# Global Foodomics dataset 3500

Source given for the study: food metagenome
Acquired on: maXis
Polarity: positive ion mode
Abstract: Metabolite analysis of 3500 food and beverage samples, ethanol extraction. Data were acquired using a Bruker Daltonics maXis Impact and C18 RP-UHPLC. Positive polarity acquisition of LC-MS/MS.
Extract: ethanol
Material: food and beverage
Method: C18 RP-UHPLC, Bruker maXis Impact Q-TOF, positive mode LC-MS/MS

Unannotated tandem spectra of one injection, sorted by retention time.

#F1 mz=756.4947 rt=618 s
mz_array = [184.073,493.426,521.460,522.465,613.480,617.507,733.489,733.995,756.495]
intensity_array = [14,3,5,2,2,2,3,3,100]

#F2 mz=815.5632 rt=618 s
mz_array = [175.136,184.075,185.078,215.148,505.336,547.474,548.473,563.400,813.673,815.562]
intensity_array = [2,23,2,2,2,2,1,2,1,100]

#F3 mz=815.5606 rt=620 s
mz_array = [184.074,185.076,337.104,447.300,505.340,563.377,621.430,679.471,737.508,815.562]
intensity_array = [13,1,1,1,2,2,2,1,1,100]

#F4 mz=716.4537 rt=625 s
mz_array = [149.131,184.075,237.222,311.258,338.969,447.140,547.473,548.479,549.488,713.488]
intensity_array = [5,11,12,9,13,6,100,43,8,6]

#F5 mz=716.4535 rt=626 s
mz_array = [184.074,237.221,311.258,313.934,338.966,447.149,508.192,547.473,548.477,549.478]
intensity_array = [10,11,10,6,17,7,6,100,36,10]

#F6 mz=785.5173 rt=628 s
mz_array = [184.074,237.221,311.260,476.294,533.333,547.476,548.478,762.514,763.020,785.514]
intensity_array = [14,2,2,2,3,29,10,2,2,100]

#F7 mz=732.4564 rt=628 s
mz_array = [167.980,184.075,299.197,413.206,478.234,547.473,548.478,591.506,729.535,732.457]
intensity_array = [7,28,8,13,12,20,10,7,5,100]

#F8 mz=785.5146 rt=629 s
mz_array = [184.074,237.221,417.250,547.475,548.478,732.461,762.516,763.003,765.487,785.515]
intensity_array = [11,3,3,28,11,2,3,2,2,100]

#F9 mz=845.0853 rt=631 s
mz_array = [389.251,447.297,505.343,547.473,563.380,679.460,732.457,737.507,843.573,845.085]
intensity_array = [2,1,2,2,2,2,1,1,8,100]

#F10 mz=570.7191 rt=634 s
mz_array = [569.311,570.048,570.609,570.720,571.052]
intensity_array = [5,10,4,61,100]

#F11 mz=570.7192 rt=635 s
mz_array = [569.317,570.036,570.719,571.052]
intensity_array = [5,4,74,100]

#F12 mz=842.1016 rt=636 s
mz_array = [175.133,186.127,233.175,305.982,447.296,505.335,547.478,621.423,679.461,795.540]
intensity_array = [47,53,59,73,100,47,55,53,88,52]

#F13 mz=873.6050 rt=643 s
mz_array = [186.123,447.301,548.486,569.459,575.506,621.416,710.470,711.479,732.455,873.603]
intensity_array = [2,2,2,2,7,2,7,2,2,100]

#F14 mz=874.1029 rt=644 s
mz_array = [117.092,505.339,575.507,576.509,621.418,679.460,710.479,737.514,872.587,874.105]
intensity_array = [2,2,5,2,1,2,4,2,8,100]

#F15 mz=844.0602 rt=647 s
mz_array = [200.124,417.245,475.290,591.371,649.412,707.459,820.560,841.586,841.915,844.059]
intensity_array = [2,2,3,2,2,2,2,2,3,100]

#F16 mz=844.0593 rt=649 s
mz_array = [417.243,475.293,533.337,575.508,576.490,591.372,649.417,841.085,841.919,844.059]
intensity_array = [2,4,2,2,2,2,3,2,2,100]

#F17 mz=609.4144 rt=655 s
mz_array = [282.284,308.300,563.555,609.413]
intensity_array = [3,5,4,100]

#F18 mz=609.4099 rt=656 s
mz_array = [342.229,438.783,607.530,609.413]
intensity_array = [2,2,5,100]

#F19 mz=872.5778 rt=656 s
mz_array = [157.122,359.205,417.252,475.287,533.334,534.332,591.369,649.411,870.099,872.577]
intensity_array = [2,2,2,2,2,2,3,2,2,100]

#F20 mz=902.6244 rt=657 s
mz_array = [117.091,175.134,389.256,447.293,505.337,621.421,732.443,738.501,873.572,902.624]
intensity_array = [2,2,2,2,2,1,2,3,1,100]

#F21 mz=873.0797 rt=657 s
mz_array = [87.045,200.121,475.290,534.334,591.374,649.418,707.460,823.542,870.606,873.078]
intensity_array = [2,4,3,2,3,3,2,2,2,100]

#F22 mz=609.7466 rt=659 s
mz_array = [280.264,299.305,380.249,389.253,409.270,447.301,505.333,563.537,607.529,609.747]
intensity_array = [1,1,1,2,1,2,1,1,1,100]

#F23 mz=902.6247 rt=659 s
mz_array = [389.253,447.292,505.335,621.418,679.467,737.503,738.510,795.550,853.591,902.624]
intensity_array = [2,1,2,2,2,2,1,1,1,100]

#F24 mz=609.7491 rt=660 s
mz_array = [117.087,175.134,249.046,438.288,447.289,467.316,505.330,563.378,607.527,609.747]
intensity_array = [1,1,1,2,2,1,2,2,1,100]

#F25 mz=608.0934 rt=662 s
mz_array = [186.126,380.252,389.247,409.269,438.286,447.294,505.336,563.377,605.416,606.471]
intensity_array = [36,56,78,43,57,63,100,62,68,37]

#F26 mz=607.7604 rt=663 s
mz_array = [99.082,117.093,354.300,389.247,438.282,447.292,563.369,605.423,605.480]
intensity_array = [35,55,100,44,44,40,41,76,89]

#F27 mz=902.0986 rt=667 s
mz_array = [87.045,417.256,475.294,533.333,591.379,649.415,732.450,738.507,899.627,902.101]
intensity_array = [2,2,3,3,2,2,2,2,2,100]

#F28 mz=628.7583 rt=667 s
mz_array = [447.297,457.192,458.194,513.256,628.759]
intensity_array = [3,3,3,4,100]

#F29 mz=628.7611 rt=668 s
mz_array = [389.252,409.267,438.292,447.290,513.262,585.537,621.415,625.307,625.378,628.761]
intensity_array = [2,2,2,2,5,2,2,3,3,100]

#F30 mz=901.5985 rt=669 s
mz_array = [417.244,475.293,533.328,591.376,649.411,732.454,765.495,823.539,899.615,901.598]
intensity_array = [2,3,2,2,2,1,3,2,2,100]

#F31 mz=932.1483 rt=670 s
mz_array = [117.092,447.294,505.329,679.454,737.517,795.543,901.616,902.098,930.632,932.147]
intensity_array = [2,2,1,2,1,2,2,2,6,100]

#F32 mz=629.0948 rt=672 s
mz_array = [389.254,409.270,438.288,438.788,447.292,467.310,505.339,563.378,621.415,629.095]
intensity_array = [1,2,1,1,1,1,1,1,1,100]

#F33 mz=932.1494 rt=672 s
mz_array = [117.093,186.124,447.290,505.336,563.377,679.461,737.500,853.588,930.637,932.148]
intensity_array = [1,1,2,1,2,2,1,1,6,100]

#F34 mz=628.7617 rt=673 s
mz_array = [380.245,438.290,447.290,467.316,505.337,563.379,564.388,621.418,625.304,628.761]
intensity_array = [1,1,1,1,1,1,1,2,1,100]

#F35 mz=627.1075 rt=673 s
mz_array = [331.213,389.246,447.296,505.334,621.424,622.414,623.382,624.035,624.378,625.310]
intensity_array = [26,27,43,29,43,24,23,100,34,22]

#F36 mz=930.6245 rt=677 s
mz_array = [87.046,157.124,389.251,447.291,505.338,563.387,621.420,737.511,928.141,930.622]
intensity_array = [4,4,3,3,3,3,4,4,3,100]

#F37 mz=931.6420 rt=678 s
mz_array = [115.075,417.249,505.332,533.323,649.404,679.478,737.516,765.502,929.663,931.638]
intensity_array = [1,2,1,1,1,1,2,1,1,100]

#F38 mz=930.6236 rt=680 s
mz_array = [200.119,447.293,533.331,563.377,591.379,621.421,765.500,907.606,928.148,930.620]
intensity_array = [2,2,2,2,2,1,2,2,3,100]

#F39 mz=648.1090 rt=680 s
mz_array = [117.092,447.296,621.416,629.091,648.110]
intensity_array = [4,4,5,5,100]

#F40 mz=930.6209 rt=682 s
mz_array = [157.125,447.293,475.290,533.329,649.422,707.458,737.498,765.497,930.622]
intensity_array = [2,2,4,3,3,2,3,2,100]

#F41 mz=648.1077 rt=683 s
mz_array = [175.138,380.242,409.267,438.289,505.327,525.352,563.369,621.420,645.505,648.109]
intensity_array = [1,1,1,2,1,1,1,1,1,100]

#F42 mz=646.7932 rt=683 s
mz_array = [117.091,380.252,389.247,409.265,438.291,447.293,467.320,505.339,563.376,621.412]
intensity_array = [62,63,53,54,63,100,51,73,54,56]

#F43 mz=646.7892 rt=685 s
mz_array = [117.093,351.222,389.249,409.265,409.766,438.293,447.298,467.815,505.335,621.419]
intensity_array = [50,47,79,59,39,100,69,53,62,67]

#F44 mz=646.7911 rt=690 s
mz_array = [380.248,389.245,409.265,438.294,438.793,447.295,505.337,563.379,587.468,621.419]
intensity_array = [85,76,94,71,68,100,56,78,60,92]

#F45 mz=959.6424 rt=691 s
mz_array = [99.080,117.093,157.121,186.124,447.297,737.508,795.535,823.550,911.635,959.638]
intensity_array = [3,5,4,3,5,3,3,3,3,100]

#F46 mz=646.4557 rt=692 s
mz_array = [80.950,380.254,389.252,409.268,438.293,467.308,505.338,587.465,621.424,622.429]
intensity_array = [59,52,56,51,71,55,53,100,57,50]

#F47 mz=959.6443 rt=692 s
mz_array = [117.092,157.105,157.124,175.133,233.175,447.290,591.367,679.467,765.499,959.641]
intensity_array = [3,2,2,3,2,2,3,4,3,100]

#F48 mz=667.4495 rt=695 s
mz_array = [648.112,648.450,648.775,667.453]
intensity_array = [11,11,7,100]

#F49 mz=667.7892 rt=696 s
mz_array = [496.331,648.108,648.428,648.775,667.791]
intensity_array = [2,3,3,4,100]

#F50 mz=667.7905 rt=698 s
mz_array = [438.287,447.293,467.312,621.414,623.928,648.100,648.445,667.791]
intensity_array = [1,1,2,2,1,2,1,100]

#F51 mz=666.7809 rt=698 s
mz_array = [380.247,389.255,409.271,447.299,467.817,505.335,563.383,621.418,646.427,666.778]
intensity_array = [10,6,20,10,7,9,7,6,13,100]

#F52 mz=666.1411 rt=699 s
mz_array = [186.121,380.246,389.247,438.287,438.787,447.285,467.810,496.328,510.563,621.418]
intensity_array = [58,88,62,100,63,63,76,59,63,57]

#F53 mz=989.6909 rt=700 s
mz_array = [621.418,989.678]
intensity_array = [5,100]

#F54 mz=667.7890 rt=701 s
mz_array = [371.246,389.252,409.272,447.290,467.309,467.817,496.325,505.339,651.440,667.789]
intensity_array = [1,1,1,1,1,1,1,1,1,100]

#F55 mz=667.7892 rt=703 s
mz_array = [389.251,409.268,438.287,447.293,496.328,505.333,525.363,563.380,621.430,667.790]
intensity_array = [1,1,1,1,1,1,1,1,1,100]

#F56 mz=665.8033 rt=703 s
mz_array = [380.248,389.249,409.271,438.289,447.298,467.312,467.811,505.336,563.378,621.418]
intensity_array = [65,85,78,52,100,67,54,56,56,69]

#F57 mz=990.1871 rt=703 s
mz_array = [87.042,117.091,186.125,564.376,795.539,911.636,987.724,988.529,988.664,990.187]
intensity_array = [2,1,2,1,2,2,1,1,43,100]

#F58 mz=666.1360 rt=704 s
mz_array = [313.196,380.245,389.249,438.289,447.297,467.312,505.337,563.380,621.423,651.432]
intensity_array = [56,62,71,100,85,86,92,68,69,56]

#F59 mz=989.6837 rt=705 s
mz_array = [99.082,157.121,563.374,987.209,989.686]
intensity_array = [1,1,1,2,100]

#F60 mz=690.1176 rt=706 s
mz_array = [547.475,667.102,667.454,667.789,668.123,668.457,686.469,686.805,687.139,687.480]
intensity_array = [26,6,74,100,61,53,12,14,17,6]

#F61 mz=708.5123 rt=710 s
mz_array = [439.204,495.269,496.272,551.330,552.334,607.392,608.396,609.402,663.455,664.458]
intensity_array = [10,64,24,86,38,100,38,11,87,48]

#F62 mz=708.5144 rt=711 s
mz_array = [439.207,495.267,496.271,551.331,552.334,607.393,608.395,609.400,663.457,664.460]
intensity_array = [12,66,20,87,36,100,48,11,92,46]

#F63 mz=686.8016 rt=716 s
mz_array = [371.242,438.295,467.316,547.472,548.477,667.408,667.797,670.784,671.116,686.802]
intensity_array = [2,1,2,2,1,1,1,3,2,100]

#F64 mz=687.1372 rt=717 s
mz_array = [409.266,438.292,467.314,496.328,525.353,671.136,679.467,685.440,685.514,687.137]
intensity_array = [1,2,2,2,1,1,1,9,1,100]

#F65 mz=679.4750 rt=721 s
mz_array = [117.091,409.270,438.291,447.296,467.313,467.806,496.332,615.497,616.505,677.411]
intensity_array = [27,33,33,19,30,20,23,100,23,28]

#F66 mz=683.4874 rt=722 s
mz_array = [380.251,409.266,438.290,447.296,467.310,496.832,525.347,615.497,616.500,617.508]
intensity_array = [9,15,14,11,14,8,8,100,42,13]

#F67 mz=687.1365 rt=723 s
mz_array = [409.267,438.289,447.291,467.308,496.328,615.498,616.501,679.460,685.437,687.137]
intensity_array = [1,1,1,1,1,1,2,1,1,100]

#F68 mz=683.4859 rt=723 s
mz_array = [389.252,409.265,438.288,447.294,467.308,525.353,615.497,616.504,621.420,679.462]
intensity_array = [35,35,51,42,36,29,100,41,37,37]

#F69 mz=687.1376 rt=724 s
mz_array = [389.253,409.268,447.297,467.314,496.332,496.833,621.415,679.461,685.443,687.137]
intensity_array = [1,1,1,1,1,1,1,1,1,100]

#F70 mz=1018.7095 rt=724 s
mz_array = [1017.679,1018.191,1018.707,1019.004,1019.088]
intensity_array = [10,9,100,2,3]

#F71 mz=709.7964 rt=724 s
mz_array = [547.473,686.802,687.139,687.471,687.812,688.149,706.147,706.484,706.817,707.490]
intensity_array = [7,82,100,76,27,8,10,21,16,10]

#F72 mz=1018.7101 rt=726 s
mz_array = [447.289,679.473,737.504,1018.709]
intensity_array = [2,2,2,100]

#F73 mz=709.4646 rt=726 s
mz_array = [686.803,687.136,687.476,687.808,688.138,705.800,706.139,706.478,706.818,707.146]
intensity_array = [65,100,56,36,16,15,41,34,15,11]

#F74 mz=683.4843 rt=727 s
mz_array = [380.249,389.250,409.269,438.288,447.293,467.308,467.812,496.326,615.498,616.502]
intensity_array = [18,18,22,31,25,25,20,23,100,47]

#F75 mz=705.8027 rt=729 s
mz_array = [495.270,686.806,687.026,687.135,687.471,687.790,688.482,705.804]
intensity_array = [6,33,6,47,38,10,6,100]

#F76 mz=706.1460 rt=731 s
mz_array = [394.247,438.291,679.443,686.800,687.136,687.465,687.796,690.136,690.465,706.147]
intensity_array = [3,4,3,13,18,11,5,4,6,100]

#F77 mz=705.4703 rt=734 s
mz_array = [380.249,438.294,447.293,561.498,686.803,687.134,687.472,690.779,703.530,705.465]
intensity_array = [5,6,5,4,9,11,7,4,23,100]

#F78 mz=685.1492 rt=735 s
mz_array = [380.257,409.769,438.280,525.347,683.437]
intensity_array = [43,42,42,50,100]

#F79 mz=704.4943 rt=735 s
mz_array = [351.227,380.242,389.256,409.265,449.300,561.487,690.132,701.504]
intensity_array = [41,46,54,52,44,56,100,54]

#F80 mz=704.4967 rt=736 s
mz_array = [389.249,409.275,438.292,438.788,467.313,496.325,679.464,687.125,690.133,690.460]
intensity_array = [60,75,95,55,87,74,84,75,71,100]

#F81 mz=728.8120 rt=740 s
mz_array = [184.073,185.074,685.442,706.153,706.482,706.819,707.149,707.488,725.146,725.485]
intensity_array = [100,8,8,70,65,48,25,7,7,6]

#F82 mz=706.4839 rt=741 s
mz_array = [389.250,409.267,409.771,438.287,467.306,505.339,525.854,703.533,704.533,706.484]
intensity_array = [1,1,1,1,1,1,1,1,1,100]

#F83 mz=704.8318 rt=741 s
mz_array = [380.249,409.268,438.284,447.287,467.311,467.812,496.327,525.353,621.419,679.462]
intensity_array = [80,100,68,61,86,59,59,43,56,54]

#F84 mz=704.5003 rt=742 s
mz_array = [380.246,389.250,409.268,438.289,438.789,447.292,496.328,505.337,621.430,679.459]
intensity_array = [94,84,63,88,56,91,100,68,73,70]

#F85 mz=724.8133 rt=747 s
mz_array = [146.983,184.073,685.428,686.446,706.149,706.485,706.823,707.151,709.808,724.811]
intensity_array = [8,48,16,8,82,96,54,9,8,100]

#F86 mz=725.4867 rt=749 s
mz_array = [184.073,685.438,686.439,706.155,706.482,706.822,707.161,709.818,722.483,725.491]
intensity_array = [100,5,5,44,61,30,12,6,5,96]

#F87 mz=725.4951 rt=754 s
mz_array = [125.002,146.980,184.074,543.440,679.453,685.439,706.148,706.489,706.817,725.494]
intensity_array = [3,4,61,3,2,3,9,10,8,100]

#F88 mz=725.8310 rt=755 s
mz_array = [146.981,184.073,521.448,525.363,667.436,685.436,706.144,706.482,706.818,725.829]
intensity_array = [3,59,2,2,2,2,4,5,2,100]

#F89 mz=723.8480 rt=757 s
mz_array = [146.982,184.072,409.267,438.287,467.312,521.455,543.440,667.417,706.485,721.478]
intensity_array = [62,56,100,57,79,74,58,58,57,90]

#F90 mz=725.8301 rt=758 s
mz_array = [117.092,146.981,184.073,389.246,409.267,438.289,467.303,667.429,706.143,725.831]
intensity_array = [1,2,33,1,1,2,1,1,1,100]

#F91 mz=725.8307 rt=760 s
mz_array = [86.098,184.073,380.245,409.266,438.291,447.300,496.328,543.443,667.435,725.830]
intensity_array = [1,28,1,1,1,1,1,1,1,100]

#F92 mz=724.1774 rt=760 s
mz_array = [146.982,184.074,409.764,438.291,447.294,467.311,521.455,543.436,563.376,685.441]
intensity_array = [52,100,49,74,54,65,48,67,63,54]

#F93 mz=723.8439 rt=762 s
mz_array = [146.981,184.075,409.265,438.289,447.293,467.305,496.329,496.831,525.355,621.424]
intensity_array = [53,55,71,83,67,58,100,62,70,48]

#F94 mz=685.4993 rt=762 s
mz_array = [90.977,617.512,618.513,619.514,682.594,683.452,683.629]
intensity_array = [4,100,44,11,9,7,4]

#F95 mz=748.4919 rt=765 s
mz_array = [146.981,547.471,569.452,570.454,693.449,725.494,725.829,726.168,726.501,744.827]
intensity_array = [95,58,84,29,100,79,96,92,34,26]

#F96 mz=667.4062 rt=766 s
mz_array = [311.295,667.403]
intensity_array = [6,100]

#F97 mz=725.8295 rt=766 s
mz_array = [184.073,380.248,409.267,438.289,438.789,447.294,467.309,525.353,679.463,725.830]
intensity_array = [14,1,1,1,1,1,1,1,1,100]

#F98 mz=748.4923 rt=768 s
mz_array = [146.981,547.471,569.453,693.448,694.451,725.494,725.828,726.165,726.494,744.831]
intensity_array = [100,64,85,82,23,80,72,73,36,27]

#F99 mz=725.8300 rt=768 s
mz_array = [184.073,380.245,409.265,438.286,447.294,467.311,496.328,525.352,679.456,725.830]
intensity_array = [14,1,1,1,1,1,1,1,1,100]

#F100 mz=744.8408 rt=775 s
mz_array = [184.075,438.284,725.495,725.828,726.164,726.490,744.841]
intensity_array = [5,4,38,39,27,7,100]
